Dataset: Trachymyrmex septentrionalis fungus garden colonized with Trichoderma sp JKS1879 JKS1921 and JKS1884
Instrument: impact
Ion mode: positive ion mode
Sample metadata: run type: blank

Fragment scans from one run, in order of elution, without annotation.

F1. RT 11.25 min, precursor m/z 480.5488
480.547,100 356.389,17 338.383,9 352.359,7 282.311,5 256.303,4 114.131,4 354.380,3 300.317,3 100.117,3 357.364,3 336.366,3 173.010,3 212.229,3 310.350,3 198.183,3 296.297,3 312.361,3 228.268,3 292.116,2 229.271,2 254.278,2 394.443,2 336.320,2 341.403,2 244.262,2 309.094,2 117.970,2 217.037,2 159.042,2 179.142,2 156.967,2 284.334,2 334.342,2

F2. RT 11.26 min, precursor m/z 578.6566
578.655,100 300.330,24 576.645,22 267.268,14 270.318,12 295.298,10 296.327,10 324.370,7 562.639,6 352.395,6 282.315,6 284.333,6 323.331,5 270.281,5 327.383,5 340.393,4 326.381,4 268.298,4 426.462,3 338.380,3 562.598,3 296.290,3 563.644,3 95.093,3 239.242,3 325.365,3 301.333,3 256.271,3 298.312,2 575.414,2 293.101,2 110.105,2 100.113,2 248.136,2 283.325,2 272.322,2

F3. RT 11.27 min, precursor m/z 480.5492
480.549,100 356.389,31 352.354,7 282.317,7 354.376,7 357.399,5 324.326,5 228.275,4 321.167,3 250.244,3 149.089,3 155.089,3 114.129,3 286.299,3 314.297,3 311.359,3 125.100,3 268.271,3 336.269,3 172.137,3 256.280,3

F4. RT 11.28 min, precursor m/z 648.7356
648.735,100 646.724,10 328.360,6 340.388,5 170.205,4 370.370,4 254.247,4 340.355,4 646.662,3 123.116,3 325.205,3 204.149,2 381.147,2 135.116,2 421.299,2

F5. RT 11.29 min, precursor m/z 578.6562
578.653,100 300.322,28 576.642,14 327.375,7 326.382,7 270.322,6 352.391,6 239.237,5 268.294,4 271.311,4 284.328,4 295.296,4 310.325,4 283.324,3 562.625,3 323.330,3 324.356,3 267.273,3 575.406,3 340.375,3 352.359,3 325.330,3 272.302,3 426.469,3 490.447,3 344.291,3 282.322,3 301.329,2 342.368,2 296.334,2 515.370,2 257.323,2 209.231,2 297.937,2 338.377,2 203.143,2

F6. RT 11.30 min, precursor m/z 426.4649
424.486,100 300.323,27 256.313,12 284.336,9 296.327,9 256.294,8 272.285,7 282.290,7 172.206,5 273.308,5 356.386,4 139.118,4 301.332,4

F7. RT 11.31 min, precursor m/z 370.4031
282.314,100 300.323,57 283.317,21 368.426,18 301.327,12 370.407,11 284.324,9 268.305,5 156.179,5 226.248,5 100.112,4

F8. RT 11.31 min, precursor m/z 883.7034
883.700,100 795.610,67 461.356,47 865.688,41 459.347,35 796.614,32 743.571,32 866.699,29 656.502,23 683.517,23 571.470,21 630.492,20 740.579,19 867.701,19 753.556,18 505.350,16 335.221,15 741.594,13 781.592,13 572.481,13 713.573,12 464.301,12 559.398,12 449.293,12 744.573,11 629.479,11 795.555,11 533.372,11 643.482,11 601.448,11 797.628,10 549.483,10 302.213,10 627.473,9 714.566,9 434.260,9

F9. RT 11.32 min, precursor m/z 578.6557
578.656,100 324.364,16 300.328,15 268.301,14 576.640,13 296.332,12 270.314,12 326.383,8 284.333,7 576.600,6 338.381,5 271.317,5 326.348,4 295.298,4 352.390,4 272.291,4 562.629,4 323.332,4 342.375,3 562.609,3 310.340,3 426.455,3 347.355,3 254.279,3 298.363,3 575.360,3 272.315,3 492.541,3 240.240,3 247.152,3 282.323,3 356.388,3 327.370,2 285.296,2 273.253,2 325.370,2

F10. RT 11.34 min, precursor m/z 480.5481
480.550,100 356.387,27 338.386,6 282.322,6 357.397,5 352.362,5 394.439,5 137.091,4 354.364,3 122.099,3 228.267,3 371.380,3 111.087,3 154.121,3 324.336,3 256.266,3 140.148,3 158.988,3 153.125,3 300.349,3 239.118,2 395.201,2 191.084,2 184.149,2 284.335,2

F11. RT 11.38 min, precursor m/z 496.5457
494.566,100 300.326,94 301.330,22 282.311,10

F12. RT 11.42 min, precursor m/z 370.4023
282.315,100 300.325,56 283.318,21 301.331,11 370.404,10 284.328,8 338.379,6 268.298,5

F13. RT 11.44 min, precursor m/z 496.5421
300.325,100 494.563,79 282.318,14 301.332,11 340.393,5 324.335,4

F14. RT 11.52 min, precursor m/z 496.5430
300.325,100 494.562,50 301.331,20 282.311,7 283.322,5

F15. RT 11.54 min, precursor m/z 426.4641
424.483,100 338.376,98 300.326,74 356.392,56 357.392,31 301.328,21 339.382,17 310.340,14 426.470,13 184.209,12 254.283,10 325.363,8 284.334,8 340.410,8 173.209,8 382.433,7 315.330,6 282.326,6 315.119,6 227.253,5

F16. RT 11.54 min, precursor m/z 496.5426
300.324,100 494.564,38 301.330,24 282.316,12

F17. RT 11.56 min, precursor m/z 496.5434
300.324,100 494.564,31 301.327,19 282.316,10 302.328,5

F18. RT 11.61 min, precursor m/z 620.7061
620.707,100 540.009,12 300.325,9 393.972,5 558.010,4 413.979,3 291.941,3 455.981,3 477.987,3 312.351,3 289.997,3 289.944,2 274.929,2 300.277,2 301.330,2 478.998,2 125.998,2 267.263,2 209.120,2 371.968,2 618.712,2 149.063,2 340.408,2 284.326,2 404.272,2 204.977,2 227.957,2 356.964,2 326.339,2 413.035,2 302.339,2 206.963,2 311.943,2 449.167,2 475.998,2 266.928,1

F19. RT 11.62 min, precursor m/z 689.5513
433.306,100 434.312,34 689.545,31 173.100,7

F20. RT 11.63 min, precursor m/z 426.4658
338.377,100 300.324,64 356.386,50 339.381,26 424.488,21 426.467,20 357.388,14 301.330,13 340.390,9 282.316,8 324.363,8 156.177,7 254.286,5

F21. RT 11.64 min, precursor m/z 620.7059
620.705,100 540.001,13 558.018,6 477.979,6 300.328,5 455.990,4 618.705,4 413.982,3 618.466,2 206.968,2 415.972,2 393.970,2 475.998,2 457.986,2 269.935,2 356.952,2 312.366,2 329.956,2 288.901,2 331.955,2 395.956,2 289.947,2 617.670,2 618.629,2 305.236,2 146.003,2 267.954,2 338.379,2 291.938,2 152.979,2 313.383,2 559.449,2 562.604,2 298.351,2 497.988,1 268.305,1

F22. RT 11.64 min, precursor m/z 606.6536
606.653,100 352.394,7 323.336,7 296.329,7 282.316,6 352.356,4 267.274,4 354.370,4 353.402,4 328.355,4 356.381,4 340.393,3 341.395,3 604.648,3 123.120,3 284.327,3 175.120,2 99.120,2 370.401,2 268.268,2 140.142,2 321.278,2 284.297,2 300.320,2 412.433,2 339.334,2 560.619,2

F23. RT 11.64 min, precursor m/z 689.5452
433.305,100 689.547,37 434.307,21 686.442,8 671.528,7 435.323,5

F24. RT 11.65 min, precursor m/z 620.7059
620.708,100 540.006,19 300.328,8 455.984,5 477.985,5 558.022,5 413.968,4 269.939,4 333.925,4 291.942,3 393.981,3 188.016,3 618.615,3 354.939,3 331.950,3 298.318,2 476.002,2 415.988,2 604.626,2 243.942,2 282.306,2 353.949,2 618.705,2 287.961,2 289.934,2 313.231,2 587.622,2 245.932,2 604.665,2 391.975,2 476.987,2 557.937,2 484.288,2 332.964,2 342.391,2 371.958,2

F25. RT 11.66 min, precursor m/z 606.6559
606.654,100 267.262,9 352.392,5 326.378,4 323.336,3 354.373,3 282.317,3 356.396,3 296.338,3 300.323,3 123.126,2 433.299,2 268.258,2 155.110,2 354.408,2 340.400,2 353.390,2 550.607,2 604.670,2 132.004,2 340.351,2 310.327,2

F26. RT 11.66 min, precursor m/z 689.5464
433.306,100 689.551,26 434.310,24 157.111,5 393.315,5 183.103,4

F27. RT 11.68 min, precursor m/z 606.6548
606.654,100 323.333,6 340.393,5 267.270,5 296.325,4 352.387,4 284.330,3 604.652,3 370.367,3 338.373,3 590.676,2 263.111,2 140.142,2 326.379,2 111.094,2 323.377,2 353.400,2 588.468,2 588.644,2 590.621,2 197.087,2 297.334,2

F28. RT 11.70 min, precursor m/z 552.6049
552.605,100 550.624,89 296.332,78 356.387,31 297.338,17 284.330,16 314.299,16 338.380,15 300.333,14 534.605,11 339.378,9 285.343,8 357.396,5 282.312,5 267.206,5 398.438,5 340.393,4 137.138,4 268.283,4 273.295,4 550.536,4 357.369,4 535.595,4 314.340,4 367.426,4 450.343,4

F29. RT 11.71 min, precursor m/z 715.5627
433.308,100 715.570,29 434.307,27 577.526,8 435.311,7 712.635,6 378.307,6 276.170,5 405.216,4 226.171,4 433.199,4

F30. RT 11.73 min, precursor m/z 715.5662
433.304,100 434.307,47 715.567,28 577.518,21 433.259,5 432.015,5 123.121,5 145.061,5 335.246,4 474.364,4 698.548,4 125.146,4

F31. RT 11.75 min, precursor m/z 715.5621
433.306,100 434.311,29 715.560,26 577.519,12 712.612,6 316.854,5 132.052,5 305.246,5 434.257,4

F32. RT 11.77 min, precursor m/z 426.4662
338.377,100 356.389,58 339.379,31 426.465,16 300.326,13 340.391,11 357.392,10 424.486,7 282.314,6 301.327,5 240.268,5 198.226,4 324.363,4

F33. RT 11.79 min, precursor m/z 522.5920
522.591,100 520.588,17 285.331,7 268.304,6 168.148,6 109.105,5 282.311,5 301.333,5 328.360,5 107.097,5 165.136,5 319.190,4 269.014,4 270.279,4 298.304,4 281.964,4

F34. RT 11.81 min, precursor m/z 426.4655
338.377,100 356.388,58 339.380,32 426.467,19 357.393,16 340.391,13 300.326,9 424.481,6 301.326,6 184.209,6 324.359,5 382.439,5

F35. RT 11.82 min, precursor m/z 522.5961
522.595,100 268.299,17 300.327,10 520.578,9 256.302,8 168.138,7 357.378,5 352.388,5 296.332,5 310.349,4

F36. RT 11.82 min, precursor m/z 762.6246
184.075,100 762.624,54 185.079,32 500.393,25 482.383,23 498.376,20 499.380,16 502.400,14 236.147,13 480.372,11 186.078,9 674.543,8 481.381,8 501.414,7 195.091,6 125.004,6 113.069,5 500.302,5 497.385,5 501.376,5

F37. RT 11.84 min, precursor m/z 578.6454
300.333,100 576.640,84 296.332,67 284.333,58 326.371,52 340.388,41 267.270,40 352.397,38 282.313,30 295.295,29 562.628,24 206.092,24 406.233,23 102.082,22 312.289,21 301.332,21 324.368,20 328.391,20 338.376,20 111.122,19 323.277,18 380.195,18 308.349,18 296.303,18

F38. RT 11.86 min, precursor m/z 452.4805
452.485,100 328.363,21 300.324,17 338.374,16 310.342,14 284.329,13 282.324,13 340.347,8 434.474,8 367.410,7 410.430,7 144.106,7 450.511,6 435.469,6 282.274,6 329.349,6

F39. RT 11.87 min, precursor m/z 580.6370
578.655,100 580.634,84 300.328,37 296.335,21 562.630,12 324.362,12 324.325,11 338.371,10 282.321,8 254.281,8 109.106,7 301.328,7 268.308,7 298.325,7 323.333,7 342.343,7 356.389,7 578.740,7 336.356,6 242.285,6 352.394,6 272.315,6 548.595,5 427.482,5 521.789,5 537.576,5 267.246,5

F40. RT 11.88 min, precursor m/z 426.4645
338.377,100 356.387,62 339.378,25 426.468,21 357.393,16 300.326,16 272.296,9 340.395,9 424.489,7 282.313,5
